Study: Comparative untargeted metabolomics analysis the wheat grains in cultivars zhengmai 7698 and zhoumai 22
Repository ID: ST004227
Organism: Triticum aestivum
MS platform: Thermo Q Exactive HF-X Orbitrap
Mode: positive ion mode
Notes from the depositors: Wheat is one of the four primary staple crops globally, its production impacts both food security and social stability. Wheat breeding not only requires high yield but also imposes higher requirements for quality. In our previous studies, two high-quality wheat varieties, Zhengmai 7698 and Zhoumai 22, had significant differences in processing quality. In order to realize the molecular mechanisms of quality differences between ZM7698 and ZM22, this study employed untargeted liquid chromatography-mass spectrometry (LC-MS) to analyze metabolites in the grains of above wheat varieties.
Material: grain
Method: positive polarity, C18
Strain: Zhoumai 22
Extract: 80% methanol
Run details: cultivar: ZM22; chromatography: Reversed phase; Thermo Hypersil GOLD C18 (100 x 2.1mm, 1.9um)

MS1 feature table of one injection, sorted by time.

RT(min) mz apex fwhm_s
5.29 927.4063 5.7e6 2
5.29 158.0819 5.5e6 6
5.29 695.5565 5.0e6 4
5.29 473.1421 4.6e6 4
5.29 433.1493 4.4e6 3
5.29 1394.4398 4.2e6 6
5.29 439.1576 4.0e6 8
5.29 449.3224 3.9e6 24
5.29 926.7384 3.9e6 3
5.30 454.2337 2.6e7 5
5.30 226.0688 8.7e6 5
5.30 1162.5350 7.4e6 10
5.30 1162.3683 6.5e6 8
5.30 555.2047 5.9e6 5
5.30 168.1244 4.9e6 6
5.30 273.0847 4.4e6 4
5.30 533.2605 4.4e6 6
5.30 204.0872 4.2e6 4
5.30 150.0775 4.2e6 4
5.31 331.1000 1.1e7 5
5.31 295.1152 1.0e7 5
5.31 484.2439 8.9e6 5
5.31 549.1580 8.6e6 5
5.31 361.1106 6.8e6 5
5.31 455.1524 5.8e6 7
5.31 402.1396 5.7e6 5
5.32 169.0501 1.0e7 5
5.32 349.1835 1.0e7 5
5.32 231.1706 6.7e6 9
5.32 516.1981 4.7e6 5
5.32 557.1846 4.6e6 5
5.32 326.1212 4.6e6 4
5.32 533.1474 3.7e6 5
5.33 194.0815 1.3e7 5
5.33 483.1478 5.7e6 10
5.33 425.1056 5.6e6 4
5.33 206.0426 5.3e6 4
5.33 167.0314 4.9e6 4
5.33 365.1208 4.1e6 5
5.33 224.0921 4.0e6 5
5.33 423.1629 3.8e6 6
5.34 433.3276 9.3e6 27
5.34 379.1004 9.2e6 5
5.34 529.1346 8.3e6 5
5.34 527.1745 7.7e6 6
5.34 1151.2861 5.2e6 4
5.34 445.1133 4.7e6 6
5.34 427.1027 4.5e6 5
5.34 591.1693 4.2e6 5
5.34 323.1103 3.9e6 5
5.35 301.1192 2.8e7 4
5.35 595.1661 2.6e7 6
5.35 625.1765 2.3e7 6
5.35 647.1587 1.2e7 5
5.35 617.1478 1.2e7 6
5.35 479.1737 1.1e7 6
5.35 411.1631 5.8e6 7
5.35 293.0999 5.2e6 6
5.35 511.1790 5.2e6 7
5.35 553.1899 5.0e6 4
5.35 327.1416 4.4e6 18
5.36 437.1058 1.7e7 5
5.36 147.0441 1.5e7 7
5.36 393.2099 9.3e6 5
5.36 256.0794 8.0e6 4
5.36 225.1099 7.3e6 21
5.36 388.1577 6.0e6 5
5.36 277.1184 5.0e6 5
5.36 234.0975 4.5e6 4
5.36 467.1166 4.3e6 6
5.36 771.2125 2.9e7 5
5.36 463.2415 5.4e6 11
5.36 485.2391 4.1e6 5
5.37 249.0736 1.8e7 5
5.37 406.1111 1.8e7 5
5.37 407.2543 1.7e7 13
5.37 219.0629 1.5e7 4
5.37 613.1742 1.4e7 5
5.37 309.0970 1.3e7 6
5.37 227.0917 1.2e7 5
5.37 261.1447 1.2e7 6
5.37 793.1943 1.2e7 5
5.37 197.0813 1.1e7 5
5.37 324.1055 9.7e6 5
5.37 377.1209 7.1e6 5
5.37 441.1391 6.8e6 5
5.37 260.0532 6.7e6 4
5.37 222.0764 6.5e6 5
5.37 277.1049 6.5e6 6
5.37 376.2232 6.4e6 5
5.37 490.2315 5.8e6 5
5.37 415.2340 5.5e6 4
5.37 279.0862 5.4e6 9
5.37 881.2688 5.3e6 5
5.37 449.1077 5.3e6 5
5.37 577.1542 4.9e6 5
5.37 637.2252 4.8e6 3
5.37 391.1000 4.7e6 4
5.37 114.0916 4.4e6 8
5.37 469.2893 4.2e6 25
